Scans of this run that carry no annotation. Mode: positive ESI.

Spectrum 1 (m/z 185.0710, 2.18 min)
mz,intensity
183.0941,4
170.0555,5
157.0823,3
155.0643,5
154.0597,37
153.0535,100
141.0884,4
139.0373,8
127.0356,3
126.0615,3
125.0584,22
123.0820,4
110.0337,6
97.9673,6

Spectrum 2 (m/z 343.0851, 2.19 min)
mz,intensity
303.1199,4
283.0196,5
186.9660,5
186.1270,5
185.0755,11
181.0493,14
171.1000,5
164.0755,10
163.0733,100
148.0052,4
135.0426,5
116.0540,4
106.0343,4
105.0315,31

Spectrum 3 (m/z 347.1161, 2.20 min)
mz,intensity
345.0903,11
276.9715,9
187.0992,11
185.0777,100
171.0950,10
165.0525,8
154.0574,14
153.0559,12
139.0340,13
127.0367,27
125.0581,24
111.0397,10
110.0352,14
107.0364,8

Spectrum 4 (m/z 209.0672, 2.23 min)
mz,intensity
194.0529,28
178.0555,34
176.9079,24
163.0738,25
153.0518,23
151.1149,23
151.0716,39
149.0563,100
149.0204,22
145.1026,25
139.0340,25
107.0817,43
106.0379,27
105.0320,48

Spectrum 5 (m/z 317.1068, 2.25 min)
mz,intensity
281.1002,66
263.0894,56
253.1046,31
251.0879,35
235.0953,30
227.0895,42
209.0793,97
197.0797,100
194.0552,79
185.0795,27
182.0561,40
167.0695,34
149.0571,92
105.0331,35

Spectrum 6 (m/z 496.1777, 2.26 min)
mz,intensity
317.1237,20
311.1110,10
299.1127,20
282.1016,10
281.1010,35
263.0880,11
227.0879,32
209.0800,40
194.0567,16
186.0803,15
185.0788,100
170.0571,12
154.0599,18
153.0526,36

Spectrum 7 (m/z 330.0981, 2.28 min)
mz,intensity
328.2054,12
315.1199,12
295.2160,6
293.1019,6
289.1059,6
277.0709,6
275.1284,6
244.1321,7
229.0696,10
181.0437,8
150.0642,10
149.0583,100
132.1107,6
105.0339,14

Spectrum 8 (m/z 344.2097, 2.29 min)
mz,intensity
327.1978,51
285.1609,6
283.1699,7
239.1515,8
185.0777,8
177.1107,16
171.1095,6
165.0789,7
164.0762,24
163.0742,100
142.9433,5
133.0831,26
105.0317,55
89.0570,5

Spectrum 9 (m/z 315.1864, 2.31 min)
mz,intensity
313.1611,18
297.3000,6
297.0738,6
280.1971,6
247.1265,10
241.0232,7
231.0931,7
223.0939,6
219.1295,6
178.0907,6
177.0881,9
150.0637,12
149.0574,100
105.0314,70

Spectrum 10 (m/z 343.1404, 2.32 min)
mz,intensity
327.1992,5
327.0717,6
305.2785,4
286.0648,5
270.0831,6
247.9993,4
225.1098,6
225.0194,4
188.0496,5
164.0751,12
163.0729,100
123.0398,10
106.0326,8
105.0318,47

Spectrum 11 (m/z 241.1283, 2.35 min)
mz,intensity
239.1243,58
225.1118,100
224.2029,60
224.0881,62
223.1266,98
222.1209,62
219.0559,58
207.1002,65
204.1297,60
193.1189,53
182.0538,70
153.0851,65
137.0916,58
97.0272,55

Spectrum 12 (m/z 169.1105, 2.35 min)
mz,intensity
160.0389,7
153.1043,10
152.1066,100
151.0440,7
135.0611,6
134.1003,7
129.0550,8
128.1063,7
125.0949,6
121.0631,7
115.0581,7
110.0936,9
109.0999,7
99.0440,13

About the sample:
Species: Homo sapiens
Instrument: maXis
Preparation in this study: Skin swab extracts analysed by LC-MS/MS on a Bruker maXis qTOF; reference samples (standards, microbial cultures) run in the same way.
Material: skin swab
Title: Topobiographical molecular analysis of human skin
